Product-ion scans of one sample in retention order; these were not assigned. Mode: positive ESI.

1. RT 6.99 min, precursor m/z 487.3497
strong (>30%): 485.117
medium (5-30%): 133.091 184.129 259.143 305.905 327.859 375.809 458.833 479.296 485.375

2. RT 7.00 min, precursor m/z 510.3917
strong (>30%): 255.230 256.238 311.293 440.419
medium (5-30%): 166.048 281.258 292.960 438.248 493.378 507.495

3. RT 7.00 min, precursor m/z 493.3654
strong (>30%): 255.232
medium (5-30%): 111.047 143.111 174.136 256.235 281.226 281.249 473.357 489.884 491.367

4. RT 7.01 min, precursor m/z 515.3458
strong (>30%): 513.350
medium (5-30%): 221.134 249.131 269.248 311.296 314.214 345.258 352.989 437.841 490.775

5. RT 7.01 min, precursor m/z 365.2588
strong (>30%): 208.069 320.919 321.123 338.912 344.883 363.257
medium (5-30%): 93.067 300.904 307.304

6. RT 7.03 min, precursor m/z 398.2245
strong (>30%): 149.023 398.230
medium (5-30%): 150.026 233.121 240.102 268.097 314.134
weak (<5%): 234.121 252.060 266.085

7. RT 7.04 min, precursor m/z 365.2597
strong (>30%): 95.084 157.103 159.137 196.094 232.921 243.080 250.245 267.190 296.906 300.899

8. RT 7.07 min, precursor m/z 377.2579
strong (>30%): 377.262
medium (5-30%): 121.099 195.117 231.059 341.858 358.142 359.252 360.371 372.753
weak (<5%): 369.184

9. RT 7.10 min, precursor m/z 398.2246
strong (>30%): 149.022 240.100
medium (5-30%): 233.118 241.105 250.090 252.066 266.082 296.128 369.191 396.346

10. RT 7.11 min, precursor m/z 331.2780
strong (>30%): 239.237 311.192 313.272
medium (5-30%): 83.084 93.072 150.068 221.221 231.021 239.285 240.244

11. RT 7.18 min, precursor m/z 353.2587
strong (>30%): 170.992 171.033 199.024 235.052 280.096 292.157 295.195 311.186 313.146 313.171

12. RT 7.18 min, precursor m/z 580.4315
strong (>30%): 281.245 563.410 580.435
medium (5-30%): 177.115 255.126 309.276 312.263 331.063 501.375 564.417

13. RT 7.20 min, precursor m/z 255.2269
strong (>30%): 167.143 237.221 238.225 255.225
medium (5-30%): 125.094 149.131 177.160 181.156 189.998 219.210

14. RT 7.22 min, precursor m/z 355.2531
strong (>30%): 353.265
medium (5-30%): 95.014 121.099 158.963 169.149 263.246 266.253 331.305 339.281 353.213

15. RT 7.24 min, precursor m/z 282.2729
strong (>30%): 282.277
medium (5-30%): 114.089 128.102 151.143 209.192 246.289 247.235 247.283 248.240 265.252

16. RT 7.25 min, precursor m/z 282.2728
strong (>30%): 181.153 282.276
medium (5-30%): 97.111 111.082 133.085 159.028 184.170 221.163 265.246

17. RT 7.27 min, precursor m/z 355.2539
strong (>30%): 355.258
medium (5-30%): 265.252
weak (<5%): 248.244 265.290 283.256 295.284 339.290 339.420 352.346 353.261

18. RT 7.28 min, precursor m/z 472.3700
strong (>30%): 472.375
medium (5-30%): 111.081 135.119 204.145 264.886 281.240 289.085 294.208 330.024 470.332

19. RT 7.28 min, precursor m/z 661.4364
strong (>30%): 657.911 658.425 658.907
medium (5-30%): 133.083 256.127 284.133 318.206 320.203 641.123 659.484

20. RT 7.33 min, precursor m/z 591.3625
strong (>30%): 283.264 591.370
medium (5-30%): 284.263 580.374
weak (<5%): 219.122 311.294 588.350 588.878 589.377 589.442

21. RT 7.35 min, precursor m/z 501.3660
strong (>30%): 283.258 339.219
medium (5-30%): 208.997 251.081 275.857 336.164 413.233 423.327 481.351 482.342

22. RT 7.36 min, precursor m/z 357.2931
strong (>30%): 247.242 265.250 339.287
medium (5-30%): 81.073 107.084 133.087 135.116 136.118 340.283 355.271

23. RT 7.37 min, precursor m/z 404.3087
strong (>30%): 140.036 177.091 262.869 383.956 386.348
medium (5-30%): 239.107 243.051 387.861

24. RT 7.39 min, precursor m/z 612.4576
strong (>30%): 255.230
medium (5-30%): 256.231 309.274 595.451

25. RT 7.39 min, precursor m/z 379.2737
strong (>30%): 139.036 151.007 153.026 187.146 298.820 299.820 319.198 362.309 377.176
medium (5-30%): 324.231

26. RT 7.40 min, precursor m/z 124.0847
strong (>30%): 124.086
medium (5-30%): 123.039 123.090 123.114 124.014 124.038 124.137

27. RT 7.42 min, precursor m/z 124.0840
strong (>30%): 124.086
medium (5-30%): 124.041

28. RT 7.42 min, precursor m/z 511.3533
strong (>30%): 117.012 368.875 369.894 433.423 444.998 451.305 485.789 494.982 498.468 499.487

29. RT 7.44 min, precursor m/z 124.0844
strong (>30%): 124.087
medium (5-30%): 123.117 124.037

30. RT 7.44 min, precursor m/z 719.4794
strong (>30%): 255.224 340.292 451.248 457.815 531.109 618.567 681.160 711.160 716.473 717.507

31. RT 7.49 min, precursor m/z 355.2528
strong (>30%): 355.257
medium (5-30%): 109.099 159.075 222.903 251.081 287.113 300.814 317.089 331.208 338.858

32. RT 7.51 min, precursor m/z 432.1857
strong (>30%): 432.190
medium (5-30%): 149.021 252.064 319.065
weak (<5%): 83.049 226.943 266.079 275.061 302.067 330.089

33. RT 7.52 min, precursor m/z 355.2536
strong (>30%): 85.046 191.062 218.919 278.896 306.810 308.899 311.291 327.917 331.302 341.228

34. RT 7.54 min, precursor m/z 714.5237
strong (>30%): 283.261 714.530
medium (5-30%): 133.086 208.145 228.142 278.945 284.268 416.272 674.440 711.950

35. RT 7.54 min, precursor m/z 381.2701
strong (>30%): 101.059 162.910 186.133 212.124 301.120 338.916 363.755 379.282

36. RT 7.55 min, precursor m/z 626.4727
strong (>30%): 283.261
medium (5-30%): 133.084 284.264 609.453 610.455

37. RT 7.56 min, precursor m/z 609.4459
strong (>30%): 283.261
medium (5-30%): 284.266
weak (<5%): 133.090 285.278

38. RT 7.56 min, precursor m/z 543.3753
strong (>30%): 147.181 244.131 297.281 362.814 362.842 397.759 476.769 525.345 527.164 540.370

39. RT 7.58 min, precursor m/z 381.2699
strong (>30%): 117.051 159.112 178.965 228.879 239.022 277.094 317.857
medium (5-30%): 339.215

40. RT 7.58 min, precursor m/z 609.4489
strong (>30%): 283.260 609.457
medium (5-30%): 133.084 166.095 284.257 415.333 435.385 459.374 579.871 606.467

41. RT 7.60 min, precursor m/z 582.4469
strong (>30%): 283.261 582.455
medium (5-30%): 89.060 284.263 327.205 565.429 566.437

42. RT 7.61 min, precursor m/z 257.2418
strong (>30%): 89.055 103.075 139.146 163.148 169.045 171.867 234.904 239.149 247.232 251.911

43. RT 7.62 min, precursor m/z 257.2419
strong (>30%): 101.058 117.088 133.085 175.155 192.871 215.884 233.900 239.148 251.910
medium (5-30%): 108.995

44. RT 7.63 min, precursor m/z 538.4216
strong (>30%): 283.263
medium (5-30%): 213.165 266.997 285.264 311.289 355.067 372.112 404.309 521.422 538.414

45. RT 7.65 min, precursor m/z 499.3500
strong (>30%): 102.045 103.077 223.205 250.824 340.173 429.287 462.227 471.124 497.335
medium (5-30%): 205.160

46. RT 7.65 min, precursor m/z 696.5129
strong (>30%): 309.276
medium (5-30%): 310.281 679.500 680.507
weak (<5%): 541.064

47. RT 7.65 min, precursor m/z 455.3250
strong (>30%): 153.058 232.129 245.189 268.821 274.098 299.253 381.216 435.725 438.860 453.307

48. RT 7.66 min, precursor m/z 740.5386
strong (>30%): 309.280 310.279
medium (5-30%): 278.206 283.257 406.289 571.441 576.713 671.385 714.884 737.480

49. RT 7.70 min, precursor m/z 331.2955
strong (>30%): 331.299
medium (5-30%): 111.116 131.082 147.083 181.192 270.856 297.872 313.304
weak (<5%): 177.794

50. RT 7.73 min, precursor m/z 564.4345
strong (>30%): 309.276
medium (5-30%): 111.116 166.060 226.916 265.254 310.275 547.417 548.430 561.856 561.890

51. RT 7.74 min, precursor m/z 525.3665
strong (>30%): 523.359
medium (5-30%): 80.949 154.118 243.117 251.162 270.190 311.292 315.287 350.978 488.325

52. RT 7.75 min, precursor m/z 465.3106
strong (>30%): 207.174 209.108 283.259 299.079 309.965 311.203 337.103 407.326 408.342 425.215

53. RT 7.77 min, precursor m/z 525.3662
strong (>30%): 523.359
medium (5-30%): 148.958 267.118 283.263 311.295 339.279 340.129 466.347 510.106 511.464

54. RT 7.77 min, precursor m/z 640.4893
strong (>30%): 297.276 311.296 623.480
medium (5-30%): 255.237 269.245 298.275 352.230 413.276 525.058 591.281

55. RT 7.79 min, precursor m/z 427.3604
strong (>30%): 93.070 95.083 110.096 135.114 153.103 173.128 192.174 217.188 367.333 384.359

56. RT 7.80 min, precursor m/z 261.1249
strong (>30%): 261.128
medium (5-30%): 164.057 238.913 254.903
weak (<5%): 185.892

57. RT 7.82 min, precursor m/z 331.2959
strong (>30%): 81.067 97.013 99.060 162.909 167.160 245.232 281.079 284.814 288.248 320.868

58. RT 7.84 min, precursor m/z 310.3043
strong (>30%): 109.103 111.080 128.106 149.133 162.909 212.027 218.869 247.174 252.140 293.288

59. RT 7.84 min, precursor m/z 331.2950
strong (>30%): 85.048 125.134 233.190 238.908 275.853 290.967 303.053 310.848 313.309
medium (5-30%): 308.964

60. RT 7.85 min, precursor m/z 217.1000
strong (>30%): 147.296

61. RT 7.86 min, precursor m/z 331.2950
strong (>30%): 117.074 331.298
medium (5-30%): 97.046 266.880 291.265 312.917 313.353 329.212
weak (<5%): 147.983

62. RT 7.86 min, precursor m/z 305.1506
strong (>30%): 305.154
medium (5-30%): 252.902 303.170

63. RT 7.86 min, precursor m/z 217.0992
strong (>30%): 217.102
medium (5-30%): 135.921

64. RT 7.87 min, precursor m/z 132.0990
strong (>30%): 78.999 86.096 101.864 111.021 115.963 116.969 132.100
medium (5-30%): 121.023

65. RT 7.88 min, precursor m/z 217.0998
strong (>30%): 217.103
medium (5-30%): 150.103 158.965 178.093

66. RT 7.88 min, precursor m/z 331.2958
strong (>30%): 97.097 185.116 311.286 313.292 314.292 315.020 316.908 329.225 331.300
medium (5-30%): 314.781

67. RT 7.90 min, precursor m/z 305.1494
strong (>30%): 213.044 242.839 245.872
medium (5-30%): 202.181

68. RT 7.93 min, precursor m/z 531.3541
strong (>30%): 529.415
medium (5-30%): 247.930 296.094 311.295 337.312 434.686 448.873 494.353 497.438 523.300

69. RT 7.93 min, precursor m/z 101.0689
strong (>30%): 101.069
medium (5-30%): 101.317
weak (<5%): 101.254

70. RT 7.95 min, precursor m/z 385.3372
strong (>30%): 95.083 117.967 135.113 147.117 159.115 173.132 233.227 311.286 324.145 368.346

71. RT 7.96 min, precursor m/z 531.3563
strong (>30%): 529.409
medium (5-30%): 184.886 202.129 250.172 289.207 365.252 377.211 404.818 510.975 528.364

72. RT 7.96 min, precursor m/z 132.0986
strong (>30%): 86.096 115.970 126.965
medium (5-30%): 100.029

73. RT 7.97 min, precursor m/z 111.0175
strong (>30%): 88.006 89.000 97.010 98.964 109.017

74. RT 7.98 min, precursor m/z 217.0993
strong (>30%): 157.109 215.089

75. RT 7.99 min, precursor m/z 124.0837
strong (>30%): 124.085
medium (5-30%): 123.089 124.036
weak (<5%): 124.154

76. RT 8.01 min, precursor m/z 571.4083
strong (>30%): 571.415
medium (5-30%): 158.998 222.018 233.069 311.301 331.260 485.359 525.932 527.980 569.436

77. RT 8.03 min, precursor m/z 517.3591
strong (>30%): 517.361
medium (5-30%): 197.078 227.180 254.978 270.901 295.198 300.782 308.753 376.827 485.318

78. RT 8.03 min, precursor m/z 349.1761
strong (>30%): 331.301 349.178
medium (5-30%): 162.904 181.004 219.174 261.894 318.112 347.185 347.290

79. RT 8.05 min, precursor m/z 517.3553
strong (>30%): 215.184 270.159 336.806 360.858 376.305 426.348 455.683 458.249 514.362 515.381

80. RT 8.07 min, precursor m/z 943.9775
strong (>30%): 943.982
medium (5-30%): 293.179 353.954 424.326 460.382 492.337 592.777 607.704 715.220 842.591

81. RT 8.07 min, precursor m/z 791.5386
strong (>30%): 791.545
medium (5-30%): 309.251 325.217 458.836 509.288 597.022 626.645 771.602 789.524 789.564

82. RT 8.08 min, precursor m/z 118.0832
strong (>30%): 118.088
medium (5-30%): 118.061

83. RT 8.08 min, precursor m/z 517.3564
strong (>30%): 165.020 173.017 517.362
medium (5-30%): 350.996 379.282 481.363 481.399 499.451

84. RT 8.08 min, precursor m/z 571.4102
strong (>30%): 133.087 147.099 273.232 330.834 431.812 501.139 527.272 534.677 568.400 569.388

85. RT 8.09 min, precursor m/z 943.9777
strong (>30%): 943.990
medium (5-30%): 177.103 211.067 272.938 500.690 632.809 825.536 826.535 879.405 937.341

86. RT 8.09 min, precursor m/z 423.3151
strong (>30%): 423.319
medium (5-30%): 117.089 136.013 153.050 169.169 223.908 240.923
weak (<5%): 418.934 421.499

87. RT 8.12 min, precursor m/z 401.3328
strong (>30%): 149.129 217.160 273.252 383.330
medium (5-30%): 123.083 123.112 161.146 162.133 194.968 313.282

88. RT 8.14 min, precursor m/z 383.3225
strong (>30%): 92.994 93.067 95.118 107.084 149.128 173.127 191.173 213.160 312.189 355.299

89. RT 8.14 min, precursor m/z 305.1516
strong (>30%): 162.902 163.917 164.905 252.843 262.895 263.870 281.827 281.900 288.865
medium (5-30%): 303.139

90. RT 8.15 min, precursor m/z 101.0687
strong (>30%): 101.069

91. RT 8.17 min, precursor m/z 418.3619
strong (>30%): 85.072 95.086 105.072 133.099 135.115 395.821
medium (5-30%): 119.084 149.129 189.149 260.876

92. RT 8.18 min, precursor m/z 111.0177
strong (>30%): 79.024 92.949 109.018

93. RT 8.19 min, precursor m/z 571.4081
strong (>30%): 571.416
medium (5-30%): 115.965 163.152 287.147 438.839 524.656 539.462 568.885 569.391
weak (<5%): 541.371

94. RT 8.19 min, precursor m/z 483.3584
strong (>30%): 483.363
medium (5-30%): 481.359
weak (<5%): 131.068 241.882 242.845 315.187 356.838 421.238 425.775 434.788

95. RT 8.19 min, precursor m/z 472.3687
strong (>30%): 158.118 185.078 196.136 236.163 255.243 285.858 422.088 444.345 454.293 469.358

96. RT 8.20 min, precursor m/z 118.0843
strong (>30%): 118.087
medium (5-30%): 117.957 118.124 118.306

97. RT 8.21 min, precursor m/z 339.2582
strong (>30%): 201.094 303.025 337.108
medium (5-30%): 273.140 312.170

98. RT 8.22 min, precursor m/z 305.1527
strong (>30%): 305.153
medium (5-30%): 90.975 180.911 204.857 212.879 235.898 238.895 274.103

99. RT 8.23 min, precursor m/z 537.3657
strong (>30%): 537.371
medium (5-30%): 147.115 173.134 208.999 281.291 338.876 353.138 371.282 499.328 534.394

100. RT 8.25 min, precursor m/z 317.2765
strong (>30%): 85.067 107.088 217.193 299.278 317.280
medium (5-30%): 91.055 109.097 135.115 251.057 254.111

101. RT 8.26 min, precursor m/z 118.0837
strong (>30%): 118.085
medium (5-30%): 118.208

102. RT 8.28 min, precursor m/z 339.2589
strong (>30%): 91.056 145.107 258.897 300.801 311.165 323.273 337.106

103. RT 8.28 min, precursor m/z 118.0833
strong (>30%): 118.085
medium (5-30%): 117.609 117.961 118.435 118.579

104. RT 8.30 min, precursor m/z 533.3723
strong (>30%): 533.379
medium (5-30%): 80.947 125.029 133.974 180.875 193.044 381.173 401.246 513.011 531.389

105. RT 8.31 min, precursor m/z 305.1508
strong (>30%): 191.049 220.893 247.035 257.890 269.291 276.867
medium (5-30%): 171.127

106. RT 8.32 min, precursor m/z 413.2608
strong (>30%): 413.265
medium (5-30%): 246.918 284.817 285.080 301.141 373.796 411.341
weak (<5%): 184.889 280.111 410.943

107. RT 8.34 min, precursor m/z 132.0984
strong (>30%): 85.046 114.955 127.953
medium (5-30%): 86.092

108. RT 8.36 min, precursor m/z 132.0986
strong (>30%): 86.094 86.934 111.019 118.956 132.099
medium (5-30%): 100.955 113.969

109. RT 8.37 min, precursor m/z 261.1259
strong (>30%): 261.130
medium (5-30%): 163.088

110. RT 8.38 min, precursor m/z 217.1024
strong (>30%): 217.104
medium (5-30%): 175.093

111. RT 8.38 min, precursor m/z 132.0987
strong (>30%): 86.097 100.015 112.011 132.102
medium (5-30%): 108.910 120.026 124.963

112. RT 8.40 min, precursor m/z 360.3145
strong (>30%): 360.318
medium (5-30%): 216.090 303.196 313.108 324.806
weak (<5%): 183.132

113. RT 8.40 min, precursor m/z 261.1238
strong (>30%): 161.129 183.922 184.098 193.016 195.051 220.880 229.068

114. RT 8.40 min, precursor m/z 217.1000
strong (>30%): 217.102
medium (5-30%): 90.980 151.937

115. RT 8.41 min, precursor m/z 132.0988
strong (>30%): 86.114 88.002 112.016 112.975 116.972 120.023

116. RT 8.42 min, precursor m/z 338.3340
strong (>30%): 109.099 121.099 132.982 184.161 190.899 191.171 253.071 319.166 321.316
medium (5-30%): 238.125

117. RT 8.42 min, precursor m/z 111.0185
strong (>30%): 110.076 110.957 111.061 111.091

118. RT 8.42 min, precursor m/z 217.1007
strong (>30%): 217.104
medium (5-30%): 80.944 133.933

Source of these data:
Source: Homo sapiens
Mass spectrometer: maXis
Method: C18 reverse phase, ESI positive, maXis
Material: facial skin swab
Clinical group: healthy
Extract: ethanol-water 1:1
Data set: Shiseido skin samples
Repository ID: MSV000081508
